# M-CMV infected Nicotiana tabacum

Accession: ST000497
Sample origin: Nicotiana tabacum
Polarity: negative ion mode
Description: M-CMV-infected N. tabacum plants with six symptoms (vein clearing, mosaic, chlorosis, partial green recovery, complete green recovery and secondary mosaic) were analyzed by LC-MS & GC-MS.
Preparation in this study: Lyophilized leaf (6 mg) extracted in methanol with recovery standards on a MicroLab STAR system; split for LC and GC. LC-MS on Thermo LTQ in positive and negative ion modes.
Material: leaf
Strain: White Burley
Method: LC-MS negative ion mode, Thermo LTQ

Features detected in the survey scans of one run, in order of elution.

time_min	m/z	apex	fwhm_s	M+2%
5.57	92.0	7.2e3	3	-
5.58	885.2	3.7e4	12	-
5.58	872.4	9.7e3	19	-
5.59	255.3	3.6e6	2	2
5.59	473.4	5.5e5	1	7
5.59	510.4	2.6e4	1	-
5.59	793.7	1.5e4	7	20
5.59	804.6	1.1e4	2	-
5.59	818.2	1.1e4	2	-
5.59	909.2	1.1e4	9	-
5.59	587.3	1.0e4	2	-
5.59	701.8	9.8e3	3	-
5.59	819.3	9.7e3	5	-
5.59	817.2	7.7e3	2	-
5.59	701.1	7.5e3	2	-
5.59	534.8	1.5e5	2	-
5.59	513.3	1.0e5	2	-
5.59	509.4	3.3e4	2	-
5.59	601.2	1.3e4	3	-
5.59	772.8	1.3e4	2	-
5.59	659.2	1.2e4	2	-
5.59	533.6	1.2e4	2	-
5.59	353.1	1.2e4	2	-
5.59	876.8	9.6e3	3	-
5.59	95.0	9.1e3	3	-
5.60	894.2	9.3e3	9	-
5.61	660.8	2.2e4	27	-
5.61	352.5	6.8e3	2	-
5.62	495.5	9.2e3	5	-
5.63	281.3	3.8e5	2	-
5.63	677.4	2.4e4	2	-
5.63	741.3	8.8e3	3	-
5.63	489.4	9.4e3	3	-
5.63	106.2	8.6e3	6	-
5.64	513.2	6.9e4	2	-
5.64	263.3	6.9e3	3	-
5.65	345.4	4.5e5	49	-
5.65	445.5	1.9e5	48	-
5.65	349.0	1.1e5	1	3
5.65	403.5	9.3e4	48	-
5.65	717.7	2.8e4	46	-
5.65	662.9	1.4e4	18	-
5.65	437.5	9.5e3	2	28
5.65	380.6	9.2e3	3	-
5.65	381.2	9.2e3	3	-
5.65	392.8	9.0e3	21	-
5.66	269.4	4.1e4	2	-
5.66	645.8	3.1e4	21	-
5.66	661.9	1.3e4	12	-
5.66	863.3	1.2e4	18	-
5.66	219.3	9.9e4	3	-
5.66	476.5	1.3e4	2	16
5.66	808.7	8.2e3	16	-
5.67	302.6	2.1e4	2	-
5.67	299.5	1.8e4	2	-
5.67	398.1	1.4e4	5	-
5.67	637.4	1.0e4	6	-
5.67	859.6	8.7e3	2	-
5.68	336.5	3.7e4	3	8
5.68	883.6	2.7e4	3	-
5.68	677.4	1.9e4	2	-
5.68	411.3	7.8e3	4	-
5.69	412.0	1.7e4	4	-
5.69	789.6	1.7e4	47	-
5.69	594.0	1.0e4	2	-
5.69	845.8	7.4e3	5	-
5.69	307.5	7.2e3	2	-
5.69	723.3	6.9e3	2	28
5.70	269.4	5.2e4	2	-
5.70	773.5	1.3e4	9	-
5.71	295.4	6.9e3	2	-
5.72	367.5	7.6e3	4	-
5.73	846.5	1.6e4	6	-
5.73	499.6	9.0e3	2	-
5.73	774.6	7.9e3	8	-
5.73	831.0	7.4e3	5	-
5.74	711.1	3.5e4	3	-
5.74	834.3	2.5e4	6	-
5.74	448.6	7.5e3	21	-
5.74	653.3	6.0e4	2	14
5.74	831.7	3.1e4	47	-
5.74	394.8	1.6e4	3	-
5.74	697.1	1.1e4	3	-
5.74	350.9	1.0e4	3	-
5.75	599.4	5.7e4	2	12
5.75	395.0	1.4e4	3	-
5.75	875.7	9.0e3	45	-
5.75	308.5	6.7e3	3	-
5.76	594.0	1.1e4	2	-
5.76	598.7	8.3e3	3	-
5.76	595.4	7.1e3	2	-
5.77	186.1	2.8e4	47	-
5.77	157.1	2.0e4	2	-
5.77	667.4	1.1e4	10	-
5.77	506.3	7.9e3	3	-
5.78	352.5	1.2e4	2	-
5.78	868.2	8.6e3	11	-
5.78	878.3	7.0e3	3	-
5.78	318.7	3.0e6	2	2
5.78	637.6	2.2e5	2	6
5.78	835.2	1.6e4	4	-
5.78	836.3	1.5e4	2	-
5.78	764.5	1.5e4	2	22
5.78	664.0	1.2e4	3	-
5.78	722.6	8.4e3	2	23
5.79	317.6	7.8e5	3	-
5.79	636.5	1.1e5	1	-
5.79	316.8	1.0e5	2	-
5.79	664.6	2.0e4	2	-
5.79	315.8	1.7e4	1	-
5.79	747.6	9.7e3	9	-
5.79	839.6	7.6e3	3	-
5.80	679.5	1.2e4	3	-
5.80	277.4	8.7e3	2	-
5.80	870.9	8.3e3	4	-
5.80	650.8	8.1e3	5	-
5.80	433.5	7.7e3	2	-
5.80	668.5	7.6e3	17	-
5.80	387.5	7.5e3	2	-
5.81	394.9	2.0e4	2	-
5.81	350.6	9.6e3	3	-
5.81	339.4	7.2e3	4	-
5.81	653.4	3.2e4	2	-
5.81	329.3	9.5e3	7	-
5.81	633.9	8.1e3	9	-
5.82	659.7	3.0e4	3	-
5.82	300.9	2.8e4	2	-
5.82	227.3	2.1e4	3	-
5.82	876.8	8.1e3	2	-
5.83	283.3	2.4e6	2	2
5.83	568.1	3.7e4	1	-
5.83	833.8	3.0e4	9	-
5.83	585.1	2.1e4	2	-
5.83	629.1	1.6e4	2	-
5.83	842.9	9.6e3	2	-
5.83	615.2	9.5e3	3	-
5.83	687.3	8.2e3	2	-
5.84	385.2	7.4e3	3	-
5.85	357.0	2.7e4	4	-
5.85	599.4	1.7e4	2	-
5.85	399.0	1.2e4	4	-
5.85	400.0	9.6e3	3	-
5.85	428.9	8.5e3	3	-
5.86	400.9	5.0e4	3	-
5.86	759.7	3.7e4	49	-
5.86	873.6	2.6e4	45	-
5.86	761.7	1.3e4	49	-
5.86	790.7	1.2e4	44	-
5.86	356.4	1.1e4	2	-
5.86	347.4	3.5e4	48	-
5.86	832.7	2.4e4	47	-
5.86	620.8	2.4e4	38	-
5.86	373.0	1.3e4	10	-
5.86	355.0	1.1e4	7	-
5.86	638.5	7.7e3	20	-
5.87	459.6	1.7e4	47	-
5.87	662.8	1.1e4	26	-
5.88	637.0	1.4e4	12	-
5.88	309.4	9.9e3	3	-
5.88	679.4	8.8e3	3	-
5.88	680.5	8.0e3	3	-
5.88	831.1	7.4e3	2	-
5.88	760.7	2.1e4	47	-
5.88	819.9	1.4e4	4	-
5.89	745.3	2.5e4	4	-
5.90	506.5	6.7e3	20	-
5.91	743.6	8.3e3	5	-
5.93	480.4	1.4e5	2	5
5.93	542.0	3.8e4	2	9
5.94	396.9	3.1e4	2	-
5.94	353.0	2.3e4	2	-
5.94	555.3	6.7e3	2	-
5.94	859.6	1.9e4	5	-
5.96	831.0	8.0e3	5	-
5.97	599.3	9.7e4	2	9
5.97	334.5	7.4e3	4	-
5.98	637.8	7.2e3	5	-
5.99	845.7	1.2e4	4	-
5.99	297.4	9.0e3	2	-
5.99	887.2	1.6e4	35	-
6.00	833.5	1.9e4	3	-
6.00	885.3	1.0e4	17	-
6.00	398.3	7.6e3	7	-
6.01	397.0	3.9e4	2	-
6.01	353.1	2.2e4	2	-
6.01	279.3	1.2e4	3	-
6.01	173.0	2.6e4	49	-
6.01	396.4	1.6e4	3	-
6.02	664.9	7.7e3	15	-
6.03	820.3	2.9e4	27	-
6.05	111.9	4.0e4	220	-
6.05	791.7	8.5e3	28	-
6.06	517.6	1.3e5	47	22
6.06	821.4	1.4e4	30	-
6.06	406.6	1.4e4	48	-
6.06	606.7	7.2e3	15	-
6.07	834.1	8.0e4	18	-
6.07	634.8	1.6e4	25	-
6.07	92.3	1.2e4	5	-
6.07	619.8	9.1e3	27	-
6.07	562.7	9.1e3	26	-
6.10	520.6	9.7e3	48	-
6.10	649.8	1.3e4	25	-
6.13	835.2	2.7e4	19	12
6.13	635.9	9.2e3	25	-
6.13	373.0	1.4e5	2	-
6.13	329.1	6.2e4	3	-
6.13	328.4	1.4e4	3	-
6.14	460.6	6.8e3	27	-
6.15	560.6	5.9e4	47	-
6.15	636.9	1.2e4	14	-
6.15	955.5	1.1e4	3	-
6.16	618.7	1.5e4	27	-
6.16	407.1	9.2e3	4	-
6.16	639.1	6.8e3	7	-
6.17	646.8	8.7e4	27	-
6.17	861.2	6.0e4	14	15
6.17	859.4	2.9e4	8	-
6.17	592.7	1.4e4	14	-
6.18	559.6	1.1e5	46	-
6.18	311.4	3.4e4	2	-
6.18	106.1	6.7e3	2	-
6.19	161.0	2.5e4	95	-
6.19	184.1	1.4e4	99	-
6.19	417.5	1.2e4	47	-
6.19	355.9	1.2e4	3	-
6.20	280.4	2.6e4	2	-
6.20	166.1	1.1e4	55	-
6.20	355.3	6.9e3	4	-
6.21	860.2	1.3e5	11	-
6.21	675.3	1.0e4	3	-
6.22	135.0	1.3e5	2	-
6.22	91.0	9.4e4	2	-
6.22	846.3	6.8e4	13	28
6.22	404.5	4.2e4	8	-
6.22	390.3	1.3e4	2	-
6.22	750.6	1.3e4	3	-
6.22	406.4	7.2e3	4	-
6.22	167.1	7.1e3	7	-
6.23	372.9	1.6e6	2	2
6.23	329.1	8.3e5	2	-
6.23	255.3	4.1e5	2	2
6.23	372.0	1.4e5	2	-
6.23	328.4	1.2e5	2	-
6.23	659.1	1.2e5	2	-
6.23	371.3	4.2e4	3	-
6.23	845.7	2.3e4	3	-
6.23	658.4	1.8e4	2	-
6.23	327.2	1.1e4	3	-
6.23	889.1	1.0e4	2	18
6.24	183.1	6.6e3	103	-
6.26	870.3	6.9e3	10	-
6.27	144.9	4.3e4	11	-
6.27	873.3	7.0e3	5	-
6.28	165.1	1.8e4	112	-
6.28	133.0	1.3e4	19	-
6.31	228.8	7.0e3	9	-
6.33	254.5	8.5e3	15	-
6.38	92.3	1.4e4	17	-
6.41	92.9	3.9e4	26	-
